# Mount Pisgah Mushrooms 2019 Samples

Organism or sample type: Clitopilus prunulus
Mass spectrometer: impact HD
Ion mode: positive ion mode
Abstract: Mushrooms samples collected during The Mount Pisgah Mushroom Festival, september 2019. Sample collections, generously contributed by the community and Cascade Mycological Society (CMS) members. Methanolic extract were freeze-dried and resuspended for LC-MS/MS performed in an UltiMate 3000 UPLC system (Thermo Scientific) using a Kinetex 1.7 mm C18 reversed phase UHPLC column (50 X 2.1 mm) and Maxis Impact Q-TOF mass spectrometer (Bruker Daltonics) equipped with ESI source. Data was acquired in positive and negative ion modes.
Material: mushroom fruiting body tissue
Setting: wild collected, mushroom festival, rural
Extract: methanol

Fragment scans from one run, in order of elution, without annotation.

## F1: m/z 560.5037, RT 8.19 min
    105.0434 <13>
    116.0441 <11>
    181.0640 <10>
    195.0814 <7>
    200.9618 <10>
    205.0442 <9>
    217.0625 <8>
    237.0889 <12>
    252.2585 <8>
    255.0401 <9>
    255.1034 <8>
    264.2537 <100>
    265.2565 <9>
    282.2635 <28>
    293.1545 <9>
    310.3015 <11>
    336.2100 <8>
    341.1961 <12>
    500.5870 <8>
    557.4108 <8>
    557.4999 <8>
    558.4959 <14>

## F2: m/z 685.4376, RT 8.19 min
    123.0167 <2>
    132.9652 <2>
    140.0498 <2>
    176.0428 <4>
    251.0702 <2>
    253.0851 <2>
    255.1105 <2>
    365.0988 <2>
    381.1729 <2>
    497.2754 <3>
    614.4884 <3>
    622.0272 <4>
    683.3585 <4>
    683.4985 <6>
    683.6330 <14>
    685.4360 <100>

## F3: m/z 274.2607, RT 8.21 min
    70.0316 <2>
    88.0453 <7>
    91.0253 <2>
    102.0622 <6>
    106.0583 <12>
    117.0413 <3>
    191.0660 <4>
    203.0905 <2>
    217.0606 <3>
    218.0909 <2>
    230.2288 <4>
    231.1037 <2>
    233.1181 <6>
    254.2349 <5>
    255.2354 <3>
    256.2482 <20>
    257.2525 <6>
    274.2596 <100>

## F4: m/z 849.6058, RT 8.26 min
    173.9908 <1>
    176.0496 <1>
    200.9580 <1>
    211.0774 <1>
    231.0553 <1>
    243.0495 <2>
    639.4975 <6>
    640.4960 <2>
    775.5613 <3>
    776.5806 <3>
    777.5861 <1>
    780.5585 <1>
    789.5758 <2>
    799.5844 <1>
    817.5823 <6>
    818.5817 <4>
    819.5865 <5>
    820.5961 <1>
    831.6050 <1>
    832.5978 <1>
    847.5944 <1>
    849.6063 <100>

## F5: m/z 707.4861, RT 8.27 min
    90.9466 <2>
    295.1361 <3>
    359.2464 <2>
    439.1981 <3>
    495.2638 <7>
    551.3274 <13>
    552.3264 <4>
    607.3978 <6>
    608.3967 <4>
    609.3972 <2>
    639.4968 <100>
    640.5000 <59>
    641.4990 <14>
    663.4548 <10>
    664.4615 <3>
    704.4529 <2>
    704.5553 <2>
    705.3706 <2>
    705.6016 <5>

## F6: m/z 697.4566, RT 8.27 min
    80.9165 <18>
    82.9155 <15>
    111.0895 <5>
    120.9387 <9>
    123.0153 <8>
    135.0949 <7>
    140.0459 <7>
    385.1797 <5>
    437.2067 <7>
    575.4981 <23>
    576.5029 <12>
    597.4801 <23>
    598.4908 <16>
    639.4955 <100>
    640.5011 <30>
    641.5031 <10>
    655.5883 <5>
    694.5273 <5>
    695.2820 <6>
    695.3844 <9>
    695.4567 <18>
    695.6219 <6>

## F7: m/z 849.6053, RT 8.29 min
    191.0252 <1>
    200.9609 <2>
    231.0458 <3>
    243.0441 <5>
    339.1821 <1>
    639.4987 <3>
    641.5263 <3>
    767.5510 <1>
    775.5598 <4>
    776.5692 <2>
    777.5739 <2>
    780.5435 <2>
    790.5973 <2>
    799.5750 <2>
    801.5806 <1>
    817.5765 <11>
    818.5776 <7>
    819.5793 <3>
    820.5980 <2>
    832.6004 <2>
    847.6665 <2>
    849.6070 <100>

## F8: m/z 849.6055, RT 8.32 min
    123.0906 <2>
    176.0461 <4>
    200.9547 <5>
    211.0879 <2>
    232.0456 <2>
    281.1295 <3>
    287.0718 <2>
    639.5045 <2>
    640.5077 <2>
    775.5670 <5>
    775.6179 <2>
    781.5438 <3>
    789.5921 <4>
    817.5868 <6>
    818.5820 <7>
    831.5808 <2>
    845.7136 <2>
    847.5878 <6>
    849.6050 <100>

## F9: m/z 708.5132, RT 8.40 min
    162.0275 <4>
    176.0487 <5>
    195.0802 <5>
    429.2784 <4>
    429.3201 <5>
    439.1992 <19>
    495.2632 <76>
    496.2672 <21>
    551.3268 <98>
    552.3281 <45>
    553.3265 <8>
    607.3899 <100>
    608.3926 <44>
    609.3919 <6>
    663.4511 <69>
    664.4564 <47>
    665.4544 <10>
    705.4785 <8>
    705.5997 <49>
    706.4098 <5>
    706.6024 <22>
    708.5060 <9>

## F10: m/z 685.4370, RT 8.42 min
    609.4026 <1>
    685.4362 <100>

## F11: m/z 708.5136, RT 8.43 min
    163.0517 <2>
    176.0459 <2>
    319.2095 <2>
    383.1334 <2>
    439.1980 <13>
    440.1967 <5>
    495.2629 <87>
    496.2659 <31>
    497.2735 <4>
    551.3254 <91>
    552.3300 <44>
    553.3314 <8>
    607.3909 <100>
    608.3926 <43>
    609.3972 <6>
    647.4387 <2>
    663.4539 <81>
    664.4553 <44>
    665.4651 <12>
    705.5927 <5>
    706.6035 <3>
    708.5131 <7>

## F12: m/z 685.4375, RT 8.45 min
    553.3347 <1>
    685.4374 <100>

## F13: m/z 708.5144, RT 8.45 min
    439.1991 <15>
    440.1995 <6>
    495.2627 <86>
    496.2640 <25>
    497.2668 <8>
    551.3267 <98>
    552.3282 <34>
    553.3362 <8>
    607.3910 <100>
    608.3950 <42>
    609.3994 <11>
    663.4545 <81>
    664.4572 <41>
    665.4617 <8>
    708.5165 <5>

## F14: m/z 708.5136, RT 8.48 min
    319.2137 <2>
    439.1972 <13>
    440.1996 <2>
    495.2627 <75>
    496.2668 <25>
    497.2701 <4>
    551.3256 <100>
    552.3281 <40>
    553.3336 <9>
    607.3899 <97>
    608.3948 <46>
    609.3987 <10>
    663.4531 <78>
    664.4570 <46>
    665.4638 <10>
    708.5110 <7>

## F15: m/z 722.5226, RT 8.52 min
    495.2618 <9>
    496.2644 <3>
    551.3252 <12>
    552.3300 <4>
    607.3896 <12>
    608.3944 <5>
    663.4531 <10>
    664.4577 <4>
    685.4360 <100>
    686.4405 <30>

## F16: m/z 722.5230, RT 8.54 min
    495.2644 <10>
    551.3261 <12>
    552.3294 <3>
    607.3901 <9>
    608.3956 <3>
    663.4576 <6>
    664.4574 <3>
    685.4373 <100>
    686.4410 <30>
    687.4438 <2>

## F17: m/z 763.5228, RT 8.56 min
    101.0427 <100>
    104.0803 <40>
    162.0289 <6>
    184.0573 <13>
    186.0605 <6>
    221.1030 <7>
    341.1990 <8>
    343.2097 <6>
    379.1607 <6>
    395.1736 <6>
    437.2018 <10>
    443.0820 <6>
    551.3356 <7>
    602.5205 <6>
    760.5427 <13>
    760.5923 <10>
    760.6625 <5>
    761.4797 <8>
    761.5656 <12>
    761.6006 <13>

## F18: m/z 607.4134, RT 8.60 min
    123.0173 <7>
    160.0106 <4>
    162.0270 <4>
    176.0452 <5>
    193.0674 <4>
    195.0816 <4>
    211.0788 <6>
    235.1112 <6>
    327.3318 <3>
    604.4200 <3>
    604.5001 <14>
    605.2878 <3>
    605.3489 <4>
    605.4529 <6>
    605.5137 <3>
    607.4133 <100>

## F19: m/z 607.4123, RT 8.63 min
    133.9973 <6>
    162.0284 <9>
    176.0436 <13>
    197.0569 <6>
    200.9580 <5>
    210.0322 <5>
    217.0585 <5>
    223.0791 <6>
    230.2773 <5>
    253.0863 <5>
    282.2643 <9>
    296.1128 <5>
    309.2755 <5>
    345.0715 <5>
    604.4956 <14>
    605.3300 <7>
    605.3830 <12>
    605.4609 <7>
    605.5014 <9>
    607.4133 <100>

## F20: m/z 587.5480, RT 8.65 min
    90.9440 <1>
    132.0767 <2>
    162.0276 <2>
    173.9940 <2>
    176.0413 <2>
    181.0614 <2>
    195.0792 <2>
    217.0639 <2>
    268.1096 <2>
    282.2657 <2>
    300.2780 <2>
    584.2837 <1>
    584.5286 <1>
    585.2619 <1>
    585.4368 <4>
    585.5179 <2>
    587.5479 <100>

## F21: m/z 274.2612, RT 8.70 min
    81.0420 <2>
    88.0457 <8>
    91.0246 <3>
    102.0648 <7>
    105.0445 <4>
    106.0572 <5>
    191.0665 <3>
    203.0665 <4>
    217.0721 <4>
    230.2335 <4>
    233.1168 <3>
    254.2346 <5>
    256.2486 <18>
    257.2525 <4>
    272.2285 <2>
    274.2610 <100>

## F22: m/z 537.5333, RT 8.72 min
    256.2490 <2>
    281.2825 <14>
    282.2667 <100>
    283.2691 <21>
    299.2937 <23>
    300.2956 <5>
    537.5309 <5>

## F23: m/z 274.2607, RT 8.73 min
    88.0461 <3>
    91.0233 <4>
    102.0620 <4>
    103.0304 <3>
    105.0419 <4>
    106.0575 <4>
    117.0441 <2>
    135.9079 <2>
    179.0664 <3>
    191.0648 <6>
    212.2185 <2>
    231.2309 <2>
    233.1163 <2>
    256.2517 <22>
    257.2524 <4>
    272.2248 <2>
    274.2609 <100>

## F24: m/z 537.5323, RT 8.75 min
    281.2821 <15>
    282.2663 <100>
    283.2698 <27>
    284.2790 <3>
    299.2943 <23>
    300.2982 <5>
    537.5314 <4>

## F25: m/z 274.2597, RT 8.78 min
    70.0325 <4>
    88.0447 <13>
    91.0243 <3>
    102.0637 <3>
    105.0412 <3>
    106.0575 <8>
    117.0436 <4>
    129.0407 <2>
    173.0734 <3>
    203.0638 <2>
    205.0842 <3>
    217.0620 <2>
    218.0910 <4>
    230.1273 <2>
    230.2302 <5>
    231.1057 <3>
    233.1223 <2>
    254.2321 <5>
    255.2424 <3>
    256.2479 <18>
    272.2392 <2>
    274.2606 <100>

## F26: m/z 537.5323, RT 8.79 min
    123.0136 <5>
    176.0429 <3>
    181.0587 <5>
    184.8692 <3>
    184.9600 <3>
    200.9556 <4>
    217.0753 <3>
    223.0778 <4>
    235.1119 <3>
    254.2399 <3>
    256.2516 <6>
    267.1049 <4>
    281.2790 <21>
    282.2651 <100>
    283.2708 <26>
    284.2854 <3>
    295.1372 <3>
    299.2927 <17>
    300.2941 <4>
    304.1118 <3>
    499.2732 <8>
    535.2789 <5>

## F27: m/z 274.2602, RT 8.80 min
    88.0449 <5>
    91.0254 <5>
    102.0635 <5>
    106.0588 <9>
    117.0434 <2>
    149.0786 <2>
    160.0122 <2>
    161.9969 <2>
    184.9587 <2>
    191.0643 <4>
    212.2201 <4>
    217.0650 <3>
    218.0929 <2>
    226.2329 <2>
    230.2365 <3>
    254.2347 <5>
    256.2492 <13>
    272.1493 <2>
    274.2603 <100>

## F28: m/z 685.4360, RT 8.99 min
    123.0166 <1>
    134.9781 <1>
    162.0278 <2>
    195.0791 <2>
    211.0749 <2>
    217.0653 <1>
    223.0795 <2>
    307.1425 <1>
    309.2754 <2>
    311.1333 <1>
    357.1701 <1>
    365.1816 <1>
    437.1819 <1>
    497.2750 <2>
    575.4992 <2>
    665.4567 <1>
    683.2656 <1>
    683.3683 <2>
    683.6168 <3>
    685.4371 <100>

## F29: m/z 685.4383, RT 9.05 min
    123.0190 <2>
    151.0860 <2>
    162.0290 <3>
    172.0132 <2>
    176.0447 <2>
    192.0057 <2>
    235.1102 <2>
    342.0853 <2>
    553.3340 <2>
    573.4713 <2>
    575.4960 <2>
    682.2683 <2>
    683.4040 <2>
    683.6288 <6>
    685.4368 <100>

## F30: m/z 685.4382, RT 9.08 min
    123.0177 <3>
    140.0430 <4>
    176.0455 <5>
    181.0664 <3>
    213.9949 <3>
    255.1061 <3>
    282.2599 <2>
    290.9357 <2>
    341.1496 <3>
    355.0529 <3>
    437.1965 <2>
    473.1412 <3>
    575.5009 <4>
    682.2866 <3>
    683.3526 <3>
    683.6315 <8>
    685.4359 <100>

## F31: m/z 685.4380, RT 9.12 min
    132.0770 <4>
    176.0459 <9>
    181.0677 <5>
    191.0132 <4>
    213.9893 <5>
    251.1149 <4>
    309.1200 <4>
    329.1472 <5>
    367.1681 <4>
    381.1241 <5>
    441.2014 <4>
    575.5025 <9>
    683.3914 <5>
    683.4399 <6>
    683.6263 <7>
    685.4383 <100>

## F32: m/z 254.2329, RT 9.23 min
    69.0407 <5>
    83.0569 <6>
    86.0662 <5>
    95.0569 <11>
    107.0567 <4>
    123.0895 <9>
    124.0126 <4>
    128.1190 <3>
    151.1245 <4>
    157.1571 <3>
    171.0384 <3>
    174.0663 <3>
    184.9590 <4>
    193.1733 <8>
    212.2191 <100>
    213.2232 <6>
    254.2339 <17>

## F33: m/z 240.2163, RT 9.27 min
    69.0370 <12>
    83.0552 <13>
    97.0708 <10>
    109.0750 <6>
    114.1016 <8>
    180.1635 <5>
    198.2032 <100>
    199.2054 <14>
    201.0752 <5>
    240.2172 <12>

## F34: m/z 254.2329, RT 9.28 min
    69.0371 <10>
    81.0401 <6>
    95.0581 <6>
    97.0724 <5>
    109.0745 <6>
    110.0462 <4>
    114.0982 <4>
    123.0903 <5>
    126.1018 <4>
    128.1182 <9>
    137.1088 <4>
    148.0624 <3>
    156.1521 <7>
    170.1687 <4>
    172.0694 <5>
    184.8774 <4>
    193.1753 <4>
    210.2036 <8>
    212.2191 <100>
    213.0966 <4>
    213.2227 <16>
    254.2339 <21>

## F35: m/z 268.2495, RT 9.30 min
    69.0376 <20>
    110.0432 <17>
    111.0890 <9>
    123.0936 <7>
    136.0361 <26>
    148.0598 <6>
    186.2016 <15>
    211.1262 <6>
    224.2207 <9>
    226.2358 <100>
    227.2397 <10>
    268.2495 <19>

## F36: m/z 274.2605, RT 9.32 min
    70.0287 <3>
    88.0462 <9>
    102.0647 <7>
    105.0437 <3>
    106.0579 <13>
    175.0999 <3>
    230.2284 <3>
    255.2369 <2>
    256.2479 <23>
    257.2518 <3>
    272.3047 <3>
    274.2606 <100>

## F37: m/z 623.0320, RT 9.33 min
    159.0701 <7>
    233.0753 <11>
    289.9314 <6>
    331.9441 <7>
    332.1496 <6>
    351.9542 <7>
    353.9474 <5>
    393.9610 <16>
    395.9603 <4>
    413.9697 <11>
    415.9647 <9>
    455.9818 <13>
    457.9772 <7>
    475.9910 <18>
    477.9863 <37>
    540.0040 <83>
    541.0062 <9>
    558.0164 <26>
    602.0193 <4>
    623.0309 <100>

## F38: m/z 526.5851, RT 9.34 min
    72.0489 <16>
    86.0668 <16>
    110.0441 <12>
    130.0403 <16>
    136.0508 <17>
    159.0695 <38>
    162.0330 <10>
    175.0865 <12>
    186.1037 <8>
    188.0518 <5>
    207.0972 <13>
    216.0484 <22>
    233.0761 <100>
    234.0786 <13>
    235.1024 <14>
    261.1099 <8>
    267.0944 <9>
    275.1106 <6>
    332.1505 <32>
    333.1534 <7>
    360.1584 <10>
    372.1688 <6>

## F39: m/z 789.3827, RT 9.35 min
    136.0508 <12>
    159.0701 <9>
    175.0869 <15>
    184.0532 <13>
    186.1045 <24>
    207.0957 <17>
    214.1010 <28>
    216.0482 <12>
    228.1191 <11>
    233.0755 <100>
    234.0799 <15>
    289.1379 <19>
    332.1500 <78>
    333.1538 <17>
    588.7644 <13>
    599.2706 <9>
    702.3323 <24>
    702.8333 <20>
    703.3334 <12>
    751.8647 <14>
    752.3648 <16>
    789.3809 <65>

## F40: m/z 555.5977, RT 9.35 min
    72.0485 <12>
    86.0660 <14>
    106.0220 <32>
    110.0441 <7>
    130.0390 <10>
    136.0504 <20>
    145.0378 <26>
    159.0685 <31>
    162.0339 <13>
    163.0485 <27>
    207.0950 <23>
    216.0473 <24>
    228.1169 <7>
    233.0757 <100>
    234.0780 <17>
    235.1014 <8>
    244.1121 <8>
    267.0906 <6>
    332.1504 <31>
    333.1512 <7>
    358.1605 <6>
    501.2237 <7>

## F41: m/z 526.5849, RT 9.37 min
    72.0489 <16>
    86.0665 <19>
    110.0443 <14>
    130.0408 <14>
    136.0513 <20>
    159.0690 <44>
    162.0334 <15>
    172.0544 <7>
    175.0868 <14>
    186.1038 <8>
    207.0955 <14>
    216.0475 <27>
    228.1165 <6>
    233.0757 <100>
    234.0779 <17>
    235.1020 <16>
    267.0937 <10>
    275.1125 <7>
    332.1508 <38>
    333.1553 <8>
    360.1592 <8>
    372.1698 <8>

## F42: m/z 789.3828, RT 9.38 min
    136.0506 <9>
    159.0685 <10>
    175.0882 <10>
    184.0535 <13>
    186.1037 <21>
    207.0943 <19>
    214.1015 <22>
    228.1184 <14>
    233.0757 <100>
    234.0800 <17>
    289.1394 <18>
    332.1504 <83>
    333.1537 <17>
    574.7656 <14>
    588.7656 <10>
    645.3051 <12>
    702.3292 <24>
    702.8318 <30>
    703.3309 <16>
    751.8637 <11>
    752.3657 <10>
    789.3821 <39>

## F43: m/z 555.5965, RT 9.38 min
    72.0483 <14>
    86.0657 <11>
    106.0215 <45>
    110.0456 <13>
    136.0519 <24>
    145.0378 <31>
    159.0706 <15>
    162.0319 <10>
    163.0495 <25>
    186.1017 <13>
    195.0935 <8>
    207.0929 <17>
    216.0471 <31>
    228.1164 <8>
    233.0755 <100>
    234.0808 <17>
    235.0992 <8>
    244.1130 <9>
    332.1508 <56>
    333.1510 <15>
    372.1630 <9>
    423.1785 <9>

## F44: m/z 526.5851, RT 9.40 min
    72.0495 <19>
    86.0658 <19>
    110.0437 <13>
    130.0397 <15>
    136.0520 <22>
    159.0689 <47>
    160.0545 <6>
    162.0331 <7>
    175.0874 <16>
    186.1018 <7>
    207.0976 <13>
    216.0470 <24>
    233.0756 <100>
    233.1106 <8>
    234.0786 <16>
    235.1008 <12>
    261.1079 <7>
    267.0943 <11>
    332.1496 <31>
    360.1666 <8>
    372.1670 <8>
    409.1830 <7>

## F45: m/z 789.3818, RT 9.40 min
    86.0657 <24>
    136.0510 <12>
    159.0691 <11>
    175.0897 <10>
    184.0553 <29>
    185.0564 <10>
    186.1038 <17>
    207.0932 <24>
    208.0968 <14>
    214.1008 <24>
    233.0752 <100>
    234.0793 <19>
    289.1369 <18>
    332.1491 <64>
    333.1557 <15>
    574.7659 <15>
    589.2707 <11>
    702.3268 <25>
    702.8314 <18>
    703.3303 <12>
    752.3621 <12>
    789.3839 <33>

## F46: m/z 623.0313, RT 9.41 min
    289.9303 <4>
    329.9459 <5>
    331.9431 <6>
    351.9516 <8>
    393.9622 <20>
    413.9702 <10>
    415.9652 <11>
    455.9818 <15>
    457.9753 <5>
    475.9882 <18>
    477.9852 <32>
    540.0036 <79>
    541.0087 <10>
    558.0132 <29>
    559.0167 <4>
    623.0307 <100>

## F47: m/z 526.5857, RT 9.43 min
    72.0492 <12>
    86.0668 <18>
    87.0254 <6>
    110.0446 <8>
    130.0392 <12>
    136.0505 <12>
    159.0692 <34>
    162.0331 <17>
    172.0542 <6>
    175.0851 <14>
    186.1044 <12>
    188.0485 <7>
    207.0991 <8>
    216.0477 <18>
    217.0513 <6>
    228.1158 <6>
    233.0759 <100>
    234.0780 <15>
    235.1044 <10>
    275.1150 <6>
    332.1492 <22>
    372.1719 <8>

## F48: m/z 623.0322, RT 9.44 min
    289.9296 <4>
    291.9236 <4>
    331.9416 <7>
    333.9366 <5>
    351.9501 <5>
    393.9631 <15>
    413.9699 <11>
    415.9673 <11>
    455.9842 <14>
    457.9812 <6>
    475.9884 <15>
    477.9849 <33>
    478.9836 <4>
    540.0040 <81>
    541.0079 <9>
    558.0148 <29>
    623.0310 <100>

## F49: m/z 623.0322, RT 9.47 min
    289.9294 <7>
    331.9452 <9>
    351.9492 <5>
    353.9484 <4>
    393.9622 <15>
    413.9707 <10>
    415.9660 <11>
    455.9841 <13>
    475.9872 <19>
    477.9861 <33>
    540.0038 <79>
    541.0056 <11>
    558.0137 <27>
    623.0309 <100>

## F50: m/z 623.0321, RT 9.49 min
    289.9315 <4>
    331.9427 <10>
    351.9524 <8>
    393.9633 <18>
    395.9583 <4>
    413.9705 <12>
    415.9640 <9>
    455.9819 <14>
    457.9783 <4>
    475.9888 <21>
    477.9854 <31>
    540.0033 <81>
    541.0073 <9>
    558.0128 <24>
    623.0316 <100>

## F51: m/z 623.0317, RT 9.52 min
    289.9321 <6>
    331.9418 <8>
    351.9514 <5>
    353.9489 <4>
    393.9644 <16>
    413.9718 <12>
    415.9659 <12>
    455.9826 <13>
    457.9771 <4>
    475.9890 <19>
    477.9857 <30>
    478.9844 <4>
    540.0028 <78>
    541.0048 <9>
    558.0154 <26>
    623.0321 <100>

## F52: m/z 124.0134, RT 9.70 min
    72.9051 <14>
    77.0078 <16>
    78.0020 <23>
    80.0192 <48>
    81.9056 <21>
    90.9183 <26>
    95.0208 <8>
    96.0162 <24>
    99.9201 <60>
    100.9198 <6>
    103.0259 <6>
    105.0152 <6>
    105.0409 <18>
    106.0018 <6>
    106.0227 <5>
    109.9155 <18>
    116.9690 <6>
    117.9298 <7>
    124.0136 <100>

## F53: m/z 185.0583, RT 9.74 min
    72.9066 <12>
    74.9214 <6>
    84.9313 <11>
    90.9186 <4>
    97.9402 <100>
    98.9420 <5>
    99.9410 <4>
    100.9035 <9>
    113.9365 <44>
    115.9528 <8>
    116.9454 <17>
    118.9153 <14>
    118.9415 <10>
    124.0134 <4>
    126.9432 <5>
    131.9492 <19>
    136.9273 <7>
    141.0023 <5>
    141.9345 <16>
    156.9490 <4>
    162.9830 <4>
    183.0710 <6>

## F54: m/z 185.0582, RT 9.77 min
    72.0497 <6>
    72.9053 <14>
    74.9207 <9>
    84.9295 <35>
    97.9403 <100>
    100.9037 <19>
    104.9745 <6>
    113.9366 <77>
    115.9509 <8>
    116.9440 <28>
    116.9693 <7>
    118.9171 <18>
    118.9427 <9>
    124.9664 <7>
    126.9434 <7>
    128.9129 <8>
    131.9505 <30>
    136.9283 <18>
    141.0016 <9>
    141.9324 <14>
    151.9463 <7>
    183.0688 <7>

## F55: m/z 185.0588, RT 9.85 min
    72.9042 <8>
    74.9193 <7>
    84.9285 <17>
    86.0661 <10>
    90.9193 <8>
    97.9403 <100>
    98.9342 <13>
    100.9040 <12>
    113.9359 <37>
    116.9470 <12>
    117.9569 <5>
    118.9152 <10>
    126.9446 <9>
    131.9491 <17>
    132.9437 <6>
    140.1183 <6>
    141.0017 <10>
    141.0787 <6>
    141.9352 <15>
    159.9465 <11>
    164.9616 <11>
    176.9565 <5>
